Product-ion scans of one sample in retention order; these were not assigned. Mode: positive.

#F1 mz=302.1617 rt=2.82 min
Peak  m/z  height [%]
1  84.0443  84
2  95.0859  45
3  130.0529  100
4  132.0742  48
5  139.0700  45
6  161.0979  52
7  165.1267  45
8  183.0979  57
9  195.1102  49
10  230.1269  47
11  238.1174  45
12  256.1593  52
13  267.1949  63
14  284.1474  70

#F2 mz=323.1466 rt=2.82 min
Peak  m/z  height [%]
1  181.1380  9
2  194.0595  8
3  204.1240  7
4  213.1259  9
5  266.1001  7
6  267.2081  7
7  275.0752  11
8  287.1777  5
9  304.1795  6
10  305.1433  9
11  305.1649  5
12  306.1516  5
13  321.1151  12
14  323.1495  100

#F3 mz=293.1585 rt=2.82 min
Peak  m/z  height [%]
1  123.0227  36
2  125.1022  35
3  137.0919  43
4  141.1314  41
5  181.0422  37
6  183.1129  44
7  189.0427  69
8  189.1124  71
9  248.1615  100
10  257.1406  80
11  261.0400  36
12  265.2179  38
13  273.0891  47
14  291.1198  60

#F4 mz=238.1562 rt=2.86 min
Peak  m/z  height [%]
1  95.0613  5
2  105.0314  2
3  109.0996  2
4  122.0595  3
5  144.0541  2
6  147.1169  3
7  163.0765  12
8  164.0804  7
9  196.1314  2
10  197.1222  3
11  202.0781  2
12  219.0509  3
13  236.1261  2
14  238.1543  100

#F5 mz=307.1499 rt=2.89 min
Peak  m/z  height [%]
1  113.0994  8
2  175.0956  9
3  207.0746  11
4  223.1139  9
5  230.0767  8
6  244.1123  14
7  249.1559  12
8  251.1417  9
9  259.0577  9
10  269.1030  9
11  283.0267  8
12  290.1448  9
13  305.1278  10
14  307.1490  100

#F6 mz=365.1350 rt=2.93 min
Peak  m/z  height [%]
1  137.0526  6
2  137.0674  7
3  163.0796  2
4  167.0676  3
5  168.0731  3
6  187.0569  2
7  202.1444  2
8  203.1024  3
9  232.1714  2
10  243.0990  2
11  295.1308  3
12  327.1540  4
13  363.1242  3
14  365.1307  100

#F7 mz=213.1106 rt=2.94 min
Peak  m/z  height [%]
1  101.0250  13
2  125.0939  10
3  135.0625  8
4  150.0658  20
5  151.1211  8
6  165.0541  13
7  167.0724  23
8  167.1006  13
9  172.1671  8
10  195.0813  12
11  195.1009  17
12  197.1204  17
13  206.1292  11
14  213.1070  100

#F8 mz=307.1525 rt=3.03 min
Peak  m/z  height [%]
1  109.0983  2
2  130.1333  2
3  142.1003  2
4  151.0218  2
5  151.1183  2
6  163.0824  2
7  204.0676  2
8  221.0707  2
9  263.0588  2
10  271.0921  2
11  287.1388  2
12  290.1480  2
13  305.1273  4
14  307.1525  100

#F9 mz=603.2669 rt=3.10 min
Peak  m/z  height [%]
1  181.0479  4
2  193.1607  3
3  227.0582  15
4  233.0823  3
5  245.0707  20
6  263.0824  13
7  337.1050  4
8  365.1313  9
9  395.2086  14
10  396.2008  4
11  415.1617  100
12  416.1732  23
13  417.1735  5
14  433.1626  4

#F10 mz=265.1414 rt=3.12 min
Peak  m/z  height [%]
1  123.1127  1
2  173.0618  2
3  190.0566  1
4  191.1059  2
5  205.0754  2
6  207.1639  1
7  209.1076  4
8  221.0690  1
9  231.1321  2
10  247.1351  2
11  249.1141  4
12  249.1530  2
13  263.1321  2
14  265.1398  100

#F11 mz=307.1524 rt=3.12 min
Peak  m/z  height [%]
1  165.0600  2
2  225.1716  2
3  230.1476  2
4  234.0803  2
5  234.8393  2
6  239.1042  2
7  271.1136  2
8  287.1884  2
9  288.1184  2
10  289.1386  4
11  290.2144  1
12  305.1534  4
13  305.2235  2
14  307.1513  100

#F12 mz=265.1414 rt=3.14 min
Peak  m/z  height [%]
1  96.0539  3
2  105.0281  3
3  195.0800  4
4  203.1404  4
5  207.0909  4
6  209.1144  9
7  231.1450  4
8  246.1273  3
9  247.1184  5
10  249.0439  3
11  249.1105  11
12  249.1435  12
13  263.1260  7
14  265.1401  100

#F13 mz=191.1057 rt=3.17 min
Peak  m/z  height [%]
1  108.0897  12
2  128.1380  10
3  133.0589  11
4  133.0984  11
5  135.0827  16
6  144.0529  17
7  150.0911  13
8  153.0900  23
9  154.0993  25
10  162.0468  13
11  174.1384  11
12  176.0430  12
13  189.0589  10
14  191.1093  100

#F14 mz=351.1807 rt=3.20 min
Peak  m/z  height [%]
1  95.0822  4
2  172.0537  4
3  181.0459  4
4  221.0904  4
5  226.1636  4
6  251.1317  10
7  286.1897  6
8  294.1434  4
9  304.1809  4
10  333.1538  7
11  335.2317  6
12  349.1761  12
13  349.2356  4
14  351.1808  100

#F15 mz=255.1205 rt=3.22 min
Peak  m/z  height [%]
1  105.0350  60
2  154.0442  47
3  163.0599  40
4  163.0758  63
5  188.0677  62
6  208.1643  70
7  219.1256  44
8  219.2185  45
9  225.0940  61
10  228.1377  39
11  237.1523  100
12  237.2147  46
13  238.1658  37
14  239.1236  53

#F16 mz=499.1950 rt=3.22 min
Peak  m/z  height [%]
1  107.0468  26
2  151.0429  23
3  211.0921  23
4  233.0820  60
5  255.1873  24
6  267.0369  27
7  285.0644  40
8  288.0941  23
9  289.1060  40
10  305.0340  31
11  497.0927  24
12  497.1595  27
13  497.2354  41
14  499.1960  100

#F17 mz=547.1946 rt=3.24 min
Peak  m/z  height [%]
1  163.0453  1
2  172.0623  1
3  181.0469  3
4  233.0775  19
5  234.0882  3
6  335.1183  2
7  335.1841  4
8  336.1519  1
9  337.1043  100
10  337.1638  2
11  337.1983  3
12  338.1085  21
13  339.1092  2
14  339.1391  3

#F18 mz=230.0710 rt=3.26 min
Peak  m/z  height [%]
1  105.0326  100
2  106.0404  16
3  149.0607  30
4  150.0625  23
5  160.9926  16
6  165.0877  9
7  179.0016  14
8  197.0115  46
9  207.0526  34
10  211.0898  11
11  212.1111  8
12  213.1012  10
13  215.0197  28
14  230.0700  33

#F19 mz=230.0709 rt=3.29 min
Peak  m/z  height [%]
1  105.0363  100
2  106.0375  43
3  106.0602  35
4  149.0598  33
5  149.1164  37
6  158.0492  45
7  162.9800  35
8  167.1136  46
9  169.1137  55
10  178.9997  41
11  195.1002  73
12  197.0040  34
13  213.1558  46
14  215.0240  73

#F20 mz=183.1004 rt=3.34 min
Peak  m/z  height [%]
1  95.0540  13
2  95.0716  13
3  95.0879  16
4  105.0713  16
5  109.0867  16
6  109.1049  13
7  121.1035  11
8  137.0788  22
9  139.1069  15
10  140.0427  20
11  154.0788  11
12  165.0896  30
13  165.1281  15
14  183.0969  100

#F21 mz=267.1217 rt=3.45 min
Peak  m/z  height [%]
1  94.0370  9
2  101.0662  7
3  105.0274  7
4  133.0675  7
5  179.1089  8
6  203.0935  8
7  223.1298  7
8  229.1494  7
9  233.1136  7
10  249.1024  10
11  249.1490  11
12  265.1050  13
13  265.1434  12
14  267.1180  100

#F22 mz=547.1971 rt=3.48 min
Peak  m/z  height [%]
1  133.0854  11
2  134.0859  3
3  175.0928  3
4  177.1147  5
5  232.1362  5
6  233.0753  12
7  279.1536  3
8  305.1030  4
9  305.1385  9
10  335.1843  5
11  337.0301  6
12  337.1062  100
13  338.0451  3
14  338.1047  16

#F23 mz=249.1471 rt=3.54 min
Peak  m/z  height [%]
1  95.0145  3
2  121.0980  4
3  152.0429  4
4  159.0785  4
5  161.0535  5
6  179.1129  4
7  193.1276  4
8  195.1169  4
9  197.1287  4
10  204.1342  5
11  220.0984  5
12  231.0988  4
13  232.1356  5
14  249.1449  100

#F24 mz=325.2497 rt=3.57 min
Peak  m/z  height [%]
1  121.0683  18
2  173.0989  19
3  177.1314  21
4  184.1367  21
5  282.2089  20
6  289.1873  35
7  289.2257  33
8  306.1993  31
9  307.1645  25
10  307.1962  51
11  307.2291  37
12  323.1350  38
13  323.1815  43
14  325.2477  100

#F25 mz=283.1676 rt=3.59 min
Peak  m/z  height [%]
1  97.1049  8
2  105.0305  10
3  107.0487  100
4  108.0475  9
5  123.0761  7
6  127.0739  7
7  189.1261  17
8  209.1881  9
9  239.1089  9
10  247.1412  12
11  263.1566  11
12  263.2062  8
13  265.1064  8
14  281.2266  35

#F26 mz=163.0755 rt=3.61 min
Peak  m/z  height [%]
1  105.0339  28
2  105.0649  11
3  126.0550  10
4  163.0733  100

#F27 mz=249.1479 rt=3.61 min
Peak  m/z  height [%]
1  105.0667  7
2  109.0347  6
3  141.1214  5
4  171.0363  5
5  171.1092  9
6  186.1287  7
7  191.0673  5
8  191.1719  7
9  203.0862  5
10  209.1127  7
11  215.0215  6
12  221.1067  5
13  231.1361  7
14  249.1447  100

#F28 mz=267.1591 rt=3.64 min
Peak  m/z  height [%]
1  95.0569  7
2  105.0805  7
3  109.1062  6
4  149.0621  4
5  206.0939  5
6  207.1403  4
7  214.1658  4
8  238.0717  5
9  243.0546  5
10  249.0720  7
11  249.1164  5
12  249.1549  9
13  265.1429  13
14  267.1559  100

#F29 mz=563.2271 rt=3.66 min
Peak  m/z  height [%]
1  249.1102  29
2  250.1126  3
3  250.1302  2
4  251.1105  4
5  335.1480  2
6  335.1765  3
7  337.1028  100
8  337.1680  3
9  337.1940  2
10  338.0445  3
11  338.1013  14
12  365.1218  3
13  365.1473  4
14  560.3068  3

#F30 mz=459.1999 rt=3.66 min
Peak  m/z  height [%]
1  173.1167  7
2  184.1301  5
3  233.0304  6
4  233.0758  100
5  234.0805  10
6  247.0971  5
7  249.1122  69
8  250.0897  5
9  250.1138  11
10  349.1724  6
11  456.2979  6
12  457.1968  10
13  457.2255  9
14  457.2730  10

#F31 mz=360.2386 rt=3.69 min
Peak  m/z  height [%]
1  95.0858  27
2  99.0755  24
3  100.0383  39
4  126.0955  22
5  142.1203  36
6  163.0723  100
7  164.0835  27
8  173.1195  28
9  178.1249  29
10  200.1268  26
11  218.1429  40
12  325.2033  28
13  344.2542  22
14  358.2402  20

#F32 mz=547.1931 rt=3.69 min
Peak  m/z  height [%]
1  181.0422  4
2  221.1018  3
3  233.0705  14
4  285.0736  5
5  289.1431  4
6  335.1705  5
7  337.0414  5
8  337.1059  100
9  337.2150  4
10  338.1090  28
11  351.2061  5
12  375.1504  3
13  419.1666  3
14  544.3301  3

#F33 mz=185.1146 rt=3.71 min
Peak  m/z  height [%]
1  85.0319  11
2  98.0657  9
3  121.0997  11
4  124.1232  6
5  149.0975  15
6  163.1170  21
7  167.1005  7
8  181.1273  14
9  185.1118  100

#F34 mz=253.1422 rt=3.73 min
Peak  m/z  height [%]
1  95.0574  4
2  113.0291  5
3  117.0630  4
4  132.0894  5
5  137.0462  4
6  139.1324  5
7  159.1217  4
8  172.1124  4
9  235.1148  4
10  235.1533  4
11  235.1827  6
12  235.2125  14
13  236.2231  8
14  253.1428  100

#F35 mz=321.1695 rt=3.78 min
Peak  m/z  height [%]
1  127.0755  7
2  163.0716  7
3  173.1378  8
4  190.1577  7
5  197.1067  7
6  198.1706  6
7  203.0420  8
8  203.0683  12
9  246.0564  7
10  248.1777  8
11  303.1302  11
12  319.1440  32
13  319.1913  13
14  321.1712  100

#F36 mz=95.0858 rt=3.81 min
Peak  m/z  height [%]
1  94.8933  12
2  95.0870  100
3  95.3554  4

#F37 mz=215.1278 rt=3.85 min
Peak  m/z  height [%]
1  97.0664  38
2  122.0969  38
3  123.1096  78
4  135.0855  53
5  135.1154  95
6  139.1044  53
7  154.1254  100
8  168.1110  42
9  168.1449  66
10  196.1445  75
11  197.1070  57
12  199.1188  64

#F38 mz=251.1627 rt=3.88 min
Peak  m/z  height [%]
1  99.0706  5
2  110.0698  5
3  132.1066  6
4  133.1005  4
5  151.0493  5
6  161.1003  4
7  167.0871  5
8  204.1329  4
9  211.0891  6
10  223.1592  5
11  234.1116  5
12  235.2032  4
13  242.8741  4
14  251.1594  100

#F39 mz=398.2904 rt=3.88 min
Peak  m/z  height [%]
1  104.1068  6
2  106.0721  5
3  155.1090  9
4  167.0662  8
5  196.1607  12
6  198.1447  5
7  257.1561  6
8  263.1269  8
9  296.1846  6
10  311.2061  7
11  380.2743  10
12  396.2288  11
13  396.2747  30
14  398.2931  100

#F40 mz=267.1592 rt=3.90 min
Peak  m/z  height [%]
1  93.0597  7
2  151.0290  7
3  153.0906  7
4  165.0263  6
5  165.0574  5
6  168.1243  5
7  183.0973  5
8  184.1215  6
9  197.0476  6
10  209.1627  6
11  211.0630  5
12  222.1599  11
13  250.1585  9
14  267.1574  100

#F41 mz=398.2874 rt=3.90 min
Peak  m/z  height [%]
1  167.0697  6
2  172.1130  5
3  177.0853  5
4  186.9971  5
5  199.0825  5
6  212.1714  11
7  241.1494  6
8  268.1669  5
9  268.1928  11
10  324.2083  5
11  378.2259  6
12  381.2591  8
13  396.2460  18
14  398.2878  100

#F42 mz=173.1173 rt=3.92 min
Peak  m/z  height [%]
1  79.0483  15
2  95.0857  78
3  95.9688  7
4  109.1033  76
5  113.0622  24
6  113.0945  96
7  114.1026  20
8  119.9044  16
9  137.0969  100
10  155.1055  42
11  156.1032  19
12  173.1196  54

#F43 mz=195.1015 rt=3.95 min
Peak  m/z  height [%]
1  95.0761  41
2  97.0635  48
3  105.0205  34
4  137.0911  35
5  148.0839  56
6  149.1011  47
7  170.1934  9
8  177.1345  100

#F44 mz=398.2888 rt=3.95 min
Peak  m/z  height [%]
1  98.0914  6
2  112.0768  8
3  145.0559  4
4  149.0601  14
5  150.0705  4
6  211.1061  5
7  212.1665  7
8  233.1074  9
9  284.1892  8
10  293.1028  11
11  337.1186  5
12  396.2506  11
13  396.2760  15
14  398.2893  100

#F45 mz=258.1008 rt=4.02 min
Peak  m/z  height [%]
1  105.0328  57
2  106.0363  26
3  160.9924  30
4  163.0748  56
5  164.0806  58
6  165.0741  26
7  179.0035  38
8  191.0625  28
9  195.1062  20
10  197.0104  24
11  209.0687  26
12  215.0237  100
13  241.1754  31
14  255.0461  25

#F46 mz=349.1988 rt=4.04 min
Peak  m/z  height [%]
1  163.0758  4
2  177.1637  3
3  178.0523  3
4  185.1154  6
5  197.1411  5
6  215.1532  5
7  265.1885  3
8  293.2002  9
9  311.2284  5
10  333.2151  3
11  347.1428  5
12  347.1812  6
13  347.2488  5
14  349.1980  100

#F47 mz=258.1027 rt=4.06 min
Peak  m/z  height [%]
1  91.0468  42
2  117.0895  42
3  160.9528  32
4  160.9882  48
5  163.0705  75
6  163.1476  32
7  164.0785  100
8  178.9965  48
9  181.1583  43
10  197.0090  50
11  209.0692  36
12  215.0274  59
13  239.1402  43
14  240.1306  33

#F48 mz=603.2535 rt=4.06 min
Peak  m/z  height [%]
1  261.1102  45
2  262.1062  5
3  337.1147  2
4  363.1294  2
5  363.1732  2
6  364.1847  2
7  365.0039  2
8  365.1367  100
9  365.1953  6
10  366.1410  31
11  366.1992  3
12  367.1562  5
13  367.2045  6
14  601.3138  2

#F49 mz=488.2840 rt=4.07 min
Peak  m/z  height [%]
1  172.1357  22
2  180.0971  8
3  234.1478  8
4  249.1089  10
5  251.1259  14
6  261.1093  44
7  262.1105  10
8  262.1286  10
9  286.1629  9
10  298.1648  15
11  486.2720  10
12  486.3111  12
13  486.3441  11
14  488.2865  100

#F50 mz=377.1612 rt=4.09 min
Peak  m/z  height [%]
1  105.0322  6
2  160.9883  13
3  179.0013  6
4  197.0100  6
5  197.0801  4
6  206.0766  4
7  215.0242  11
8  258.1008  100
9  259.1041  8
10  260.0937  3
11  277.0775  8
12  295.0867  13
13  313.0696  6
14  313.1006  10

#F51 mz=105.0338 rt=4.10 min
Peak  m/z  height [%]
1  93.6814  5
2  105.0340  100

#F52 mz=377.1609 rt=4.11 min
Peak  m/z  height [%]
1  93.0730  36
2  105.0247  61
3  197.0019  83
4  211.1037  39
5  214.0476  36
6  215.0250  43
7  231.0350  38
8  258.0981  100
9  295.0866  95
10  295.1933  48
11  317.1562  36
12  343.2322  42
13  375.1801  47
14  375.2108  83

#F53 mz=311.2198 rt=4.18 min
Peak  m/z  height [%]
1  121.1014  20
2  173.1212  20
3  189.1125  42
4  198.1430  30
5  275.2045  97
6  276.1688  21
7  277.2188  51
8  292.1943  21
9  293.1741  23
10  293.2137  100
11  294.2148  21
12  295.2252  75
13  309.1517  20
14  309.2061  70

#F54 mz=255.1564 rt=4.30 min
Peak  m/z  height [%]
1  105.0258  31
2  117.0927  15
3  139.1144  15
4  153.0838  15
5  156.0805  17
6  157.1090  20
7  163.0783  100
8  178.9998  23
9  196.9989  30
10  210.0201  29
11  227.1194  23
12  236.1726  18
13  237.1193  20
14  239.1450  18

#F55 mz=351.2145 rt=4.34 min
Peak  m/z  height [%]
1  107.0819  2
2  123.0750  2
3  125.0974  3
4  153.0950  2
5  169.0815  3
6  181.1116  2
7  197.0489  2
8  207.1079  3
9  289.2182  2
10  293.1743  3
11  315.1798  2
12  333.2054  2
13  349.1978  23
14  351.2105  100

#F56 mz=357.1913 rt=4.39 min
Peak  m/z  height [%]
1  97.0992  24
2  125.0947  40
3  143.0963  20
4  171.1028  18
5  189.1067  100
6  191.0930  20
7  292.2208  22
8  320.1955  21
9  323.2240  22
10  339.1855  46
11  355.1823  48
12  355.2181  19
13  355.2502  26
14  355.2930  43

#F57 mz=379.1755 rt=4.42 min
Peak  m/z  height [%]
1  97.0485  23
2  125.1027  25
3  175.1112  36
4  176.1339  36
5  195.1058  25
6  203.1905  28
7  221.1648  25
8  227.1398  33
9  254.1803  53
10  335.1848  27
11  345.2061  29
12  377.1390  48
13  377.1920  64
14  377.2351  100

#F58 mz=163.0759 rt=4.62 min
Peak  m/z  height [%]
1  89.0645  7
2  101.0944  5
3  105.0151  10
4  105.0331  25
5  154.9864  6
6  163.0733  100

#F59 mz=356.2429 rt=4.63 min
Peak  m/z  height [%]
1  149.0642  15
2  177.1270  19
3  194.1102  15
4  225.1098  22
5  244.0894  17
6  277.2257  16
7  318.2181  21
8  320.2218  14
9  337.2037  17
10  338.2436  14
11  340.2758  14
12  354.2352  19
13  354.2540  19
14  356.2431  100

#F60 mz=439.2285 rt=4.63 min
Peak  m/z  height [%]
1  147.0835  9
2  148.0591  15
3  245.1890  10
4  267.1283  7
5  291.1886  11
6  295.2171  8
7  302.1572  7
8  342.1970  10
9  392.2426  8
10  420.2102  14
11  437.1693  10
12  437.2259  12
13  437.2644  16
14  439.2328  100

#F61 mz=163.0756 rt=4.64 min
Peak  m/z  height [%]
1  105.0052  11
2  105.0308  27
3  107.0697  11
4  131.9459  10
5  135.0035  10
6  163.0729  100

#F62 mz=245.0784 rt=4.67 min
Peak  m/z  height [%]
1  99.0809  5
2  146.1157  22
3  163.0691  7
4  167.1474  8
5  192.1056  4
6  207.1787  6
7  226.1265  5
8  245.0755  100

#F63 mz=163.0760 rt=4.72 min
Peak  m/z  height [%]
1  105.0328  39
2  106.0335  11
3  163.0723  100

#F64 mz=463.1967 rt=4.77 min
Peak  m/z  height [%]
1  223.1788  2
2  233.0706  2
3  234.0833  2
4  235.1173  3
5  243.0868  2
6  275.2126  2
7  341.1619  2
8  347.0710  2
9  347.1133  11
10  349.1283  2
11  444.2484  2
12  461.1745  2
13  461.2393  4
14  463.1918  100

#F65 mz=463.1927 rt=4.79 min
Peak  m/z  height [%]
1  169.0720  3
2  170.0809  3
3  243.0758  5
4  255.1578  4
5  289.1449  3
6  290.2143  2
7  347.1165  4
8  375.2475  3
9  443.2642  9
10  461.1954  3
11  461.2466  4
12  461.2905  6
13  461.3470  3
14  463.1935  100

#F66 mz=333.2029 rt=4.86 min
Peak  m/z  height [%]
1  142.0769  2
2  149.0386  4
3  149.0572  10
4  173.1172  3
5  174.1193  2
6  223.0926  3
7  261.2143  4
8  279.2251  5
9  295.2348  2
10  297.2447  5
11  313.2328  3
12  331.1492  2
13  331.1976  4
14  333.2009  100

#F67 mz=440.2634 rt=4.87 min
Peak  m/z  height [%]
1  84.0343  14
2  130.0498  13
3  148.0521  35
4  163.1133  15
5  233.0782  28
6  275.1998  14
7  293.2135  100
8  297.1959  12
9  372.2048  13
10  422.1914  25
11  422.2638  30
12  423.2531  30
13  438.2941  16
14  440.2652  35

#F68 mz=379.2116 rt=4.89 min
Peak  m/z  height [%]
1  125.0965  34
2  149.0544  35
3  235.1862  42
4  249.2267  40
5  251.0697  46
6  293.2178  35
7  333.2098  49
8  337.1714  52
9  361.2402  61
10  363.2200  47
11  363.2449  46
12  363.2814  47
13  377.1435  45
14  377.2090  100

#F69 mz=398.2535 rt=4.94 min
Peak  m/z  height [%]
1  84.0430  55
2  93.0705  49
3  125.0986  79
4  130.0493  51
5  138.0287  47
6  180.1360  47
7  201.0643  48
8  211.2105  51
9  240.1694  73
10  245.1556  50
11  251.1986  52
12  380.2301  100
13  396.2260  52
14  396.2658  74

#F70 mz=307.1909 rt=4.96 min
Peak  m/z  height [%]
1  129.0745  13
2  173.1367  17
3  175.0341  12
4  205.1138  14
5  219.1501  16
6  237.1049  12
7  243.1775  13
8  247.0911  13
9  247.1371  13
10  289.1703  27
11  291.1919  50
12  305.1460  21
13  305.1715  21
14  307.1867  100

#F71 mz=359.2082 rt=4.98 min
Peak  m/z  height [%]
1  99.0801  28
2  125.0986  27
3  131.0882  37
4  140.1100  26
5  147.0524  44
6  163.0770  100
7  173.1131  32
8  189.1084  35
9  205.1221  26
10  217.1317  30
11  293.2075  30
12  341.1820  62
13  342.2024  37
14  357.1964  36

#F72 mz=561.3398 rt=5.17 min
Peak  m/z  height [%]
1  97.0722  23
2  233.0858  29
3  233.1189  22
4  318.1882  21
5  349.1985  26
6  409.2103  21
7  523.1329  23
8  523.2884  21
9  541.2898  52
10  558.1747  21
11  559.2899  57
12  559.3322  44
13  559.4035  38
14  561.3333  100

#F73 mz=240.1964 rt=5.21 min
Peak  m/z  height [%]
1  97.0271  4
2  99.0468  5
3  99.0876  6
4  105.0330  25
5  107.0821  6
6  117.0931  10
7  163.0739  79
8  164.0776  8
9  175.1480  4
10  177.1670  8
11  184.1383  5
12  205.1705  5
13  212.1901  7
14  240.1955  100

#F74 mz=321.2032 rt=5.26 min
Peak  m/z  height [%]
1  119.0715  3
2  143.1128  4
3  171.0732  4
4  177.0911  4
5  200.1438  6
6  227.1613  4
7  241.1439  3
8  247.1614  4
9  259.1756  3
10  270.2176  4
11  275.1633  3
12  277.2078  3
13  319.1906  4
14  321.2022  100

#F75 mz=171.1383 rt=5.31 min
Peak  m/z  height [%]
1  81.0373  6
2  91.0535  3
3  97.0626  6
4  109.1032  8
5  135.0796  6
6  171.1391  100

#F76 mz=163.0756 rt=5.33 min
Peak  m/z  height [%]
1  89.0554  9
2  105.0058  9
3  105.0334  55
4  107.0704  11
5  163.0726  100

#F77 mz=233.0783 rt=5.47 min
Peak  m/z  height [%]
1  97.1007  4
2  123.1251  4
3  161.1297  4
4  163.1441  4
5  175.1521  2
6  177.1653  3
7  193.0274  3
8  213.2052  1
9  217.1807  2
10  233.0776  100

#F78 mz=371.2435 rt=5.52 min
Peak  m/z  height [%]
1  93.0767  15
2  106.0568  14
3  175.1138  14
4  189.1103  14
5  195.1822  14
6  210.1118  15
7  233.0893  20
8  282.1400  14
9  353.2371  16
10  369.1393  15
11  369.2157  25
12  369.2614  27
13  369.3036  17
14  371.2462  100

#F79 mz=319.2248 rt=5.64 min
Peak  m/z  height [%]
1  91.0472  7
2  107.0413  7
3  138.1120  7
4  150.0599  7
5  165.1359  8
6  199.1085  7
7  232.9798  7
8  271.1718  7
9  285.1240  11
10  299.2462  7
11  301.2104  20
12  302.2155  8
13  317.1515  8
14  319.2200  100

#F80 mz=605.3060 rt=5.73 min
Peak  m/z  height [%]
1  233.0783  2
2  261.1077  3
3  291.1952  12
4  292.2018  6
5  293.1973  4
6  333.2019  18
7  334.2030  12
8  335.2195  13
9  337.1046  100
10  337.1969  3
11  337.2298  7
12  338.1087  24
13  365.1360  8
14  603.3372  2

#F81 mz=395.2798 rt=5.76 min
Peak  m/z  height [%]
1  99.0442  5
2  161.0601  5
3  167.0511  6
4  175.1447  5
5  183.1195  5
6  184.0606  6
7  195.1347  7
8  226.0576  6
9  303.2335  7
10  321.1490  5
11  393.1416  6
12  393.2350  6
13  393.2652  5
14  395.2766  100

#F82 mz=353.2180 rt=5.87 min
Peak  m/z  height [%]
1  195.0933  7
2  209.1185  9
3  211.0976  7
4  212.1397  7
5  223.0960  10
6  243.1969  7
7  279.2318  11
8  305.2411  27
9  308.2928  12
10  337.2699  9
11  351.1340  8
12  351.2009  30
13  351.2485  21
14  353.2161  100

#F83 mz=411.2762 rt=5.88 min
Peak  m/z  height [%]
1  125.0986  48
2  130.1273  48
3  148.0701  65
4  169.0456  65
5  207.1460  48
6  239.2048  47
7  263.2343  47
8  281.1384  57
9  293.2231  53
10  295.2135  54
11  310.1819  55
12  409.1935  48
13  409.2647  100
14  409.3116  47

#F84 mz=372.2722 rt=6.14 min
Peak  m/z  height [%]
1  105.0358  39
2  130.0461  51
3  130.1148  18
4  148.0264  17
5  148.0617  85
6  163.0741  100
7  169.1188  54
8  233.2287  15
9  279.2343  37
10  311.0605  25
11  335.2787  35
12  353.2367  21
13  353.2719  67
14  354.2791  28

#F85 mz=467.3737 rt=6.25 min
Peak  m/z  height [%]
1  95.0883  67
2  121.0970  36
3  133.1022  35
4  245.2287  63
5  263.2388  62
6  279.2299  38
7  413.3211  35
8  431.3505  38
9  432.3526  35
10  447.3405  57
11  449.3519  100
12  465.2763  34
13  465.3310  64
14  465.3683  39

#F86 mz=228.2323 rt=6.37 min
Peak  m/z  height [%]
1  99.0841  5
2  109.1049  12
3  127.1151  7
4  135.1138  7
5  165.0923  5
6  191.1456  7
7  193.0902  9
8  209.1109  3
9  209.1512  10
10  228.2324  100

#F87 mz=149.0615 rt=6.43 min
Peak  m/z  height [%]
1  102.0501  6
2  105.0322  6
3  106.0180  5
4  149.0609  100

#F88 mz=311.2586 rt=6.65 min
Peak  m/z  height [%]
1  99.0805  45
2  107.0851  60
3  111.1192  59
4  135.1201  43
5  169.1594  40
6  171.1341  51
7  183.1422  56
8  210.1496  39
9  265.2593  40
10  291.2681  63
11  293.2132  100
12  293.2456  78
13  295.2177  84
14  309.2371  89

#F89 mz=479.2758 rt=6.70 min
Peak  m/z  height [%]
1  137.0025  13
2  219.0055  96
3  220.0112  16
4  229.1370  31
5  283.1735  22
6  293.0795  20
7  293.2057  17
8  293.2255  13
9  349.1364  56
10  405.2138  21
11  423.2120  20
12  465.3802  61
13  477.3224  20
14  479.2738  100

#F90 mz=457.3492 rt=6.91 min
Peak  m/z  height [%]
1  151.1221  56
2  159.1136  88
3  172.1333  70
4  191.1758  60
5  207.1705  83
6  209.0399  56
7  213.0960  74
8  230.2076  56
9  231.1131  57
10  261.1766  55
11  271.0833  68
12  439.3537  73
13  455.3145  57
14  455.3632  100

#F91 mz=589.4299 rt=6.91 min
Peak  m/z  height [%]
1  177.0840  4
2  194.0953  4
3  265.1372  4
4  267.1594  6
5  293.1818  4
6  293.2312  3
7  337.1093  4
8  347.2553  3
9  369.2449  4
10  586.4014  4
11  587.3038  5
12  587.3769  4
13  587.4274  4
14  589.4259  100

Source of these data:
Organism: Homo sapiens
MS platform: maXis
Preparation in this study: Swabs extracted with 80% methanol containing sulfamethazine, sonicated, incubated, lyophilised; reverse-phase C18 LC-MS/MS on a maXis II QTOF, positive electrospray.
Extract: 80% methanol
Clinical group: deceased
Treatment: decomposition of donor body outdoors
Method: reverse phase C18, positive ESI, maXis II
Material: skin swab
Title: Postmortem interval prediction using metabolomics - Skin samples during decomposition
